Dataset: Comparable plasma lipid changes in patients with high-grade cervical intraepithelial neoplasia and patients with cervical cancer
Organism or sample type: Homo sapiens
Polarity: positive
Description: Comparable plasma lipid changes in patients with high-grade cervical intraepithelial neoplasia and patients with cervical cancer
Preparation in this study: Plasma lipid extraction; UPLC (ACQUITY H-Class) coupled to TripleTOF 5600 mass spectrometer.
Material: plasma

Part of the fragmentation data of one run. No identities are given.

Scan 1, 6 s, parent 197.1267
**Vs, above 50% of base peak** 197.1262, 197.1302
**S, 20-50%** 113.0347, 155.0841
**M, 5-20%** 84.0825, 152.9292, 155.0806

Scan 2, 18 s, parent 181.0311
**Vs, above 50% of base peak** 98.9742, 140.0019
**S, 20-50%** 98.9714

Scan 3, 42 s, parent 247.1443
**Vs, above 50% of base peak** 188.0699, 247.1457
**S, 20-50%** 188.0641
**M, 5-20%** 60.0819, 118.0646, 146.0542, 164.9886, 185.0113, 188.0796

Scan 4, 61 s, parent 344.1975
**Vs, above 50% of base peak** 327.0717, 327.0768, 327.0845, 327.1944, 327.1995, 327.2072, 344.1929, 344.2008
**S, 20-50%** 59.0633, 327.0078

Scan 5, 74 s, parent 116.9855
**Vs, above 50% of base peak** 59.0502, 59.0600, 59.0665, 74.0992, 75.0986, 75.1035, 98.9712, 98.9797
**S, 20-50%** 56.9680, 58.0674

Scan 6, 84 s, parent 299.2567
**Vs, above 50% of base peak** 215.1828, 281.0555, 281.2379, 283.0534, 299.2601

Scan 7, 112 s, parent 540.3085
**Vs, above 50% of base peak** 540.3036
**S, 20-50%** 540.3102
**M, 5-20%** 283.0438, 481.2357, 507.0919, 518.3049, 522.4239

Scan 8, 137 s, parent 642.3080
**Vs, above 50% of base peak** 642.2994, 642.3066, 642.3174
**M, 5-20%** 104.1077, 558.9081, 566.3144, 582.2957

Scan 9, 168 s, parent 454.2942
**Vs, above 50% of base peak** 313.2664, 313.2714, 454.2896
**S, 20-50%** 313.2589, 313.2764, 313.2839
**M, 5-20%** 437.3397
**W, below 5%** 88.1122

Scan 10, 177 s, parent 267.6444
**Vs, above 50% of base peak** 184.0670
**S, 20-50%** 56.9660

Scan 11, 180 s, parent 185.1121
**Vs, above 50% of base peak** 185.1131
**S, 20-50%** 185.1093
**M, 5-20%** 144.0581
**W, below 5%** 59.0611

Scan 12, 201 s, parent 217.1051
**Vs, above 50% of base peak** 158.0131, 217.1061
**S, 20-50%** 158.0043, 158.0078
**M, 5-20%** 98.9698, 98.9768, 129.1261, 158.0220, 158.0327, 175.9839

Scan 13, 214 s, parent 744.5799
**Vs, above 50% of base peak** 744.5762
**W, below 5%** 155.1772, 638.6276, 638.8454, 651.9105

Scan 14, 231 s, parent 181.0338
**Vs, above 50% of base peak** 98.9768, 140.0017
**S, 20-50%** 98.9726, 139.9984, 181.0353
**M, 5-20%** 122.9827

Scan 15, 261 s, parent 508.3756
**Vs, above 50% of base peak** 508.3718
**W, below 5%** 85.1104, 88.1162, 421.3007, 425.1694, 425.1956, 446.8430, 448.8853, 448.9391, 506.7802

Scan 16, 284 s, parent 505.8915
**Vs, above 50% of base peak** 505.8866
**M, 5-20%** 221.1405, 488.8592, 497.3712, 497.3774, 497.3932, 497.3995
**W, below 5%** 73.0291

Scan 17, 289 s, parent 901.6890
**Vs, above 50% of base peak** 901.6776, 901.6904
**M, 5-20%** 59.0687, 624.9557, 795.7751, 829.3954, 839.7097, 841.9139, 841.9631

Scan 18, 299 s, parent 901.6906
**Vs, above 50% of base peak** 901.6802, 901.6972
**M, 5-20%** 772.6165, 779.8437
**W, below 5%** 677.8225, 709.2393, 797.8755, 798.0711, 839.0656, 839.5444

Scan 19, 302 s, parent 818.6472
**Vs, above 50% of base peak** 818.6378, 818.6499, 818.6580
**W, below 5%** 178.1119, 542.9995

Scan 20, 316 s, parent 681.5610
**Vs, above 50% of base peak** 681.4901, 681.4975
**S, 20-50%** 681.5528, 681.5639, 681.5750, 681.5823, 681.9808, 681.9955
**M, 5-20%** 681.5344, 682.0103

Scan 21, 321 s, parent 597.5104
**Vs, above 50% of base peak** 597.5081, 597.5185
**M, 5-20%** 580.4769, 580.4905, 580.4973, 580.5042

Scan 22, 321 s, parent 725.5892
**Vs, above 50% of base peak** 725.5842, 725.5994
**M, 5-20%** 56.0082

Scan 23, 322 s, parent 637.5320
**Vs, above 50% of base peak** 637.4672, 637.4742
**S, 20-50%** 637.4457, 637.5064, 637.5171, 637.5278, 637.5385, 637.9595, 637.9702, 637.9845

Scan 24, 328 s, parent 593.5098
**Vs, above 50% of base peak** 593.5111
**S, 20-50%** 584.9097

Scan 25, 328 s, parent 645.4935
**Vs, above 50% of base peak** 645.4970
**W, below 5%** 363.8064, 583.8817, 585.4771, 585.7028, 585.7883, 585.8327, 601.1772, 601.8529

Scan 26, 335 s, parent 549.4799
**Vs, above 50% of base peak** 549.4789
**S, 20-50%** 540.9049

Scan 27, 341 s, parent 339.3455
**Vs, above 50% of base peak** 339.3427
**M, 5-20%** 60.0817
**W, below 5%** 59.0567

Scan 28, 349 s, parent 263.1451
**Vs, above 50% of base peak** 104.9918, 263.1468
**S, 20-50%** 104.9874, 180.9688, 245.2190
**M, 5-20%** 80.9509

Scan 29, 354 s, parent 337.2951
**Vs, above 50% of base peak** 59.0611, 59.0654
**M, 5-20%** 58.8885, 279.0785, 292.9967

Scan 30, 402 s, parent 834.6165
**Vs, above 50% of base peak** 834.6191
**M, 5-20%** 710.7418, 772.8015, 772.8840, 772.9468, 775.0734, 790.9389, 817.5110

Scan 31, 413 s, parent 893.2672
**Vs, above 50% of base peak** 893.2582, 893.2667
**S, 20-50%** 893.2794
**M, 5-20%** 59.0611

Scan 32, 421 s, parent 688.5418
**Vs, above 50% of base peak** 688.5446
**S, 20-50%** 688.5335
**M, 5-20%** 644.3650

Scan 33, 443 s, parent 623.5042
**Vs, above 50% of base peak** 623.5007, 623.5077
**M, 5-20%** 133.0815

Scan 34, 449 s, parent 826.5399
**Vs, above 50% of base peak** 826.5317, 826.5398
**S, 20-50%** 549.4684, 549.4784, 549.4883, 549.4982, 809.4991, 809.5192

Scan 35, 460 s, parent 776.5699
**Vs, above 50% of base peak** 776.5760
**M, 5-20%** 123.9325, 717.4504

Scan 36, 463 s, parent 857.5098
**Vs, above 50% of base peak** 857.4896, 857.5020, 857.5144, 857.5226
**S, 20-50%** 857.4813, 857.5433, 857.5558
**M, 5-20%** 857.4647, 857.5640, 857.6219

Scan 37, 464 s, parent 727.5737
**Vs, above 50% of base peak** 727.5742
**W, below 5%** 125.0074, 184.0627, 645.4676, 661.8090, 665.7440, 665.9044, 666.6959

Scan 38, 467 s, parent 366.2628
**Vs, above 50% of base peak** 88.1109, 88.1149, 366.2607
**S, 20-50%** 88.1189
**M, 5-20%** 221.1870, 279.0882

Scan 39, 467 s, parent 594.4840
**Vs, above 50% of base peak** 594.4781, 594.4850, 594.4919
**M, 5-20%** 592.6434

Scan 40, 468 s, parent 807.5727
**Vs, above 50% of base peak** 807.5694
**W, below 5%** 184.0684, 724.7985, 725.5138, 725.5632, 744.7903, 745.5076

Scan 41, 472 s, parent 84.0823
**Vs, above 50% of base peak** 84.0796, 84.0822
**S, 20-50%** 84.0861
**W, below 5%** 84.0473, 84.0563, 84.1107

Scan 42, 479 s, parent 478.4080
**Vs, above 50% of base peak** 88.1095, 88.1121, 88.1148, 478.4038
**S, 20-50%** 297.2201
**M, 5-20%** 62.9854

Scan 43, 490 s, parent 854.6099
**Vs, above 50% of base peak** 781.5449, 854.6068

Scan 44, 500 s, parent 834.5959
**Vs, above 50% of base peak** 834.5861
**S, 20-50%** 834.5983, 834.6065
**M, 5-20%** 776.5449, 776.5566
**W, below 5%** 179.1299

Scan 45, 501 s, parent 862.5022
**Vs, above 50% of base peak** 862.4938, 862.5021, 862.5145
**M, 5-20%** 818.4967, 818.5250, 859.8195

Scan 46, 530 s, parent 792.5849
**Vs, above 50% of base peak** 792.5831, 792.5910
**W, below 5%** 135.0872, 184.0686

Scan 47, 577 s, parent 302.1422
**Vs, above 50% of base peak** 302.1436
**W, below 5%** 59.0623, 71.1019, 215.1537, 219.1052, 219.1219, 225.1104, 227.1692, 240.9763

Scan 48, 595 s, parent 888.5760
**Vs, above 50% of base peak** 888.5731, 888.5858
**M, 5-20%** 773.5762, 806.5646

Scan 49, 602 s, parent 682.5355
**Vs, above 50% of base peak** 682.5276, 682.5350, 682.5423
**S, 20-50%** 337.2710, 665.5187
**M, 5-20%** 337.2607, 665.4459, 665.4750

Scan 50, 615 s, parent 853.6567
**Vs, above 50% of base peak** 795.5778, 795.5897, 795.5977, 795.6057, 853.6484, 853.6567
**S, 20-50%** 795.5658, 795.6296, 795.6376
**M, 5-20%** 794.5938

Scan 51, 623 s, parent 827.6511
**Vs, above 50% of base peak** 769.5711, 769.5868, 769.5986, 827.6403, 827.6525
**M, 5-20%** 768.5955, 769.5358

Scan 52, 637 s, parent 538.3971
**Vs, above 50% of base peak** 538.3929
**S, 20-50%** 521.1353
**M, 5-20%** 281.0479

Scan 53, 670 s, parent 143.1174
**Vs, above 50% of base peak** 143.1201
**M, 5-20%** 59.0721, 82.9977, 83.0042, 84.0773, 84.0825, 101.0114, 101.1066, 102.0892, 102.0949

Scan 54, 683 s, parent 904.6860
**Vs, above 50% of base peak** 787.5814, 904.6918
**S, 20-50%** 787.5695, 787.5893, 787.6011, 787.6091, 845.6481
**M, 5-20%** 844.5597, 845.6235, 846.6509

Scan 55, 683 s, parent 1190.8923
**Vs, above 50% of base peak** 1190.8751, 1190.8849, 1190.8995
**S, 20-50%** 809.5806
**M, 5-20%** 786.5864, 786.6141, 787.6011, 808.5599

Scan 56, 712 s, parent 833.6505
**Vs, above 50% of base peak** 775.5956, 775.6035, 833.6387, 833.6469
**S, 20-50%** 775.5720, 775.5798, 775.6152, 812.6050, 812.6292

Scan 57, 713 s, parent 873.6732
**Vs, above 50% of base peak** 873.6694, 873.6819
**S, 20-50%** 815.5956, 815.6036, 815.6117
**M, 5-20%** 852.0675

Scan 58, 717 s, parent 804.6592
**Vs, above 50% of base peak** 746.6042, 746.6120, 804.6697
**S, 20-50%** 746.5850, 746.5927, 746.6197
**M, 5-20%** 746.5657

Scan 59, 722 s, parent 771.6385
**Vs, above 50% of base peak** 771.6275, 771.6354, 771.6432
**M, 5-20%** 184.0725, 740.7950

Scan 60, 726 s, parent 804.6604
**Vs, above 50% of base peak** 746.5883, 746.6038, 746.6115, 804.6491, 804.6571, 804.6691
**S, 20-50%** 746.5690

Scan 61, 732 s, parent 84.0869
**Vs, above 50% of base peak** 84.0847
**S, 20-50%** 84.0873
**M, 5-20%** 56.0534, 67.0553, 68.0529, 69.0742

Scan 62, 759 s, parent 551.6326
**Vs, above 50% of base peak** 551.6249, 551.6348
**W, below 5%** 223.0854

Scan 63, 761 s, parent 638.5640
**Vs, above 50% of base peak** 638.5580, 638.5687
**S, 20-50%** 603.5204
**M, 5-20%** 337.2495, 338.2700, 339.2868, 603.4996, 621.5283

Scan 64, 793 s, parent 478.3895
**Vs, above 50% of base peak** 88.1107, 88.1134, 478.3843, 478.3936
**M, 5-20%** 59.0621

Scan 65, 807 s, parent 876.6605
**Vs, above 50% of base peak** 876.6495, 876.6662
**M, 5-20%** 184.0740
**W, below 5%** 265.1118

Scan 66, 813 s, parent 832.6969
**Vs, above 50% of base peak** 832.6844, 832.7007
**S, 20-50%** 832.6519, 832.6682, 832.7130, 832.7293
**M, 5-20%** 832.6029, 832.6233, 832.6355, 832.7456

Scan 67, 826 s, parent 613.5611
**Vs, above 50% of base peak** 578.5228, 613.5616
**S, 20-50%** 313.2755, 578.5057, 578.5159, 578.5330
**M, 5-20%** 314.2691, 339.2816, 340.3025, 596.5292

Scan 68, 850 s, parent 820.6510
**Vs, above 50% of base peak** 820.6449, 820.6530
**M, 5-20%** 810.6459, 810.6619

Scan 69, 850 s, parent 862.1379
**Vs, above 50% of base peak** 862.1291, 862.1415
**M, 5-20%** 831.1614

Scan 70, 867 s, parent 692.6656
**Vs, above 50% of base peak** 692.6603, 692.6752
**M, 5-20%** 414.2565

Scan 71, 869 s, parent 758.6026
**Vs, above 50% of base peak** 758.5619, 758.5735, 758.5853, 758.5930, 758.6086, 758.6241
**S, 20-50%** 758.2078, 758.5463, 758.5541, 758.6592

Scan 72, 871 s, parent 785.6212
**Vs, above 50% of base peak** 785.6171, 785.6329
**W, below 5%** 104.1132

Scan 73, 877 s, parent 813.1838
**Vs, above 50% of base peak** 184.0705, 795.6696
**S, 20-50%** 124.9981

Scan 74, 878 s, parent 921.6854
**Vs, above 50% of base peak** 921.6876
**S, 20-50%** 859.6699
**M, 5-20%** 756.5671, 837.6702, 839.6792, 859.6409

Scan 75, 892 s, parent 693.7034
**Vs, above 50% of base peak** 693.6946, 693.7021, 693.7095
**M, 5-20%** 414.2854, 649.8768

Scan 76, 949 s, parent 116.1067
**Vs, above 50% of base peak** 74.0992
**M, 5-20%** 72.0820

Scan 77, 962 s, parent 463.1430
**Vs, above 50% of base peak** 446.1173, 446.1233, 446.1322, 463.1375, 463.1466
**S, 20-50%** 430.0835, 430.0981, 446.1083
**M, 5-20%** 179.0259

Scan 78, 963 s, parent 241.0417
**Vs, above 50% of base peak** 181.0201, 181.0239, 241.0419
**S, 20-50%** 139.9984, 163.9935, 163.9989, 180.9783, 181.0163
**M, 5-20%** 140.0034, 182.9948

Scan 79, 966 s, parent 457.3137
**Vs, above 50% of base peak** 457.3080, 457.3140
**M, 5-20%** 59.0601, 117.1207, 120.9886, 156.0020, 173.0312, 173.0442, 177.0538, 372.1619

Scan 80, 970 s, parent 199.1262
**Vs, above 50% of base peak** 158.0129, 199.1264
**S, 20-50%** 69.0766, 98.9795, 111.1183, 157.9721, 158.0058, 158.0165

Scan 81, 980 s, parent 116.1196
**Vs, above 50% of base peak** 74.0978
**M, 5-20%** 72.0831

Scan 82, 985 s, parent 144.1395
**Vs, above 50% of base peak** 144.1394
**S, 20-50%** 60.0467, 102.0919
**M, 5-20%** 74.1028, 85.1024, 102.0891

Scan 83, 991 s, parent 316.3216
**Vs, above 50% of base peak** 299.2892, 316.3195
**S, 20-50%** 299.2794, 299.2989
**M, 5-20%** 272.0052, 299.2549

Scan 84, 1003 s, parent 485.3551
**Vs, above 50% of base peak** 485.3502, 485.3595
**S, 20-50%** 59.0621, 59.0665, 59.0719, 441.2121

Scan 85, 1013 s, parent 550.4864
**Vs, above 50% of base peak** 550.6240
**S, 20-50%** 550.4218, 550.6008, 550.6074, 550.6141, 550.6340
**M, 5-20%** 550.2163, 550.3820, 550.4947, 550.5046

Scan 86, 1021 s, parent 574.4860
**Vs, above 50% of base peak** 574.4805
**S, 20-50%** 59.0609

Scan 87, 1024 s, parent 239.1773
**Vs, above 50% of base peak** 179.0220, 179.0258, 179.0314
**S, 20-50%** 138.0011, 161.9984, 180.9915

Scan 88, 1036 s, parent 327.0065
**Vs, above 50% of base peak** 250.9983, 327.0023
**S, 20-50%** 98.9837, 174.9880, 251.0028
**M, 5-20%** 250.9894

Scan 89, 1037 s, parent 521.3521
**Vs, above 50% of base peak** 463.2959, 463.3020
**S, 20-50%** 463.2868, 463.3172, 521.3524, 521.3588
**M, 5-20%** 463.2138, 477.0667

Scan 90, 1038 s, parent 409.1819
**Vs, above 50% of base peak** 59.0643, 172.1144, 351.1770, 392.2786

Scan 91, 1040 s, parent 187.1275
**Vs, above 50% of base peak** 169.9653, 169.9709, 187.1273
**S, 20-50%** 88.0206, 104.9946, 127.9551, 169.9580
**M, 5-20%** 104.9888, 145.0943

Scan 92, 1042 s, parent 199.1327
**Vs, above 50% of base peak** 158.0093, 199.1323, 199.1363
**S, 20-50%** 69.0707, 98.9766, 98.9809, 111.1168, 157.9720, 158.0129

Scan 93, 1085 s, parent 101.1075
**Vs, above 50% of base peak** 101.1053, 101.1095
**S, 20-50%** 59.0590, 59.0634
**M, 5-20%** 55.0596, 59.0525, 60.0830, 73.0511, 82.9978, 83.9569

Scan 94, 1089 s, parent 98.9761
**Vs, above 50% of base peak** 98.9741, 98.9783
**M, 5-20%** 54.9840, 54.9903, 58.0674, 58.0717, 58.0760, 72.0437, 72.0497, 80.9738

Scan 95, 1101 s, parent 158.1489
**Vs, above 50% of base peak** 98.9740, 98.9783
**S, 20-50%** 98.9712, 98.9825
**M, 5-20%** 70.0324, 139.9984, 158.1499

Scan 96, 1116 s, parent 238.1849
**Vs, above 50% of base peak** 196.9138, 238.1836
**S, 20-50%** 84.0771, 84.0810, 137.0683, 154.0598, 180.1051, 196.1057, 196.1354, 221.1385

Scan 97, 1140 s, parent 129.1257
**Vs, above 50% of base peak** 87.0543, 87.0595
**S, 20-50%** 69.0732, 84.0771, 84.9604, 87.0516, 111.1140
**M, 5-20%** 59.0534

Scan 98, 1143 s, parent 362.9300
**Vs, above 50% of base peak** 362.9261, 362.9314
**S, 20-50%** 204.9364
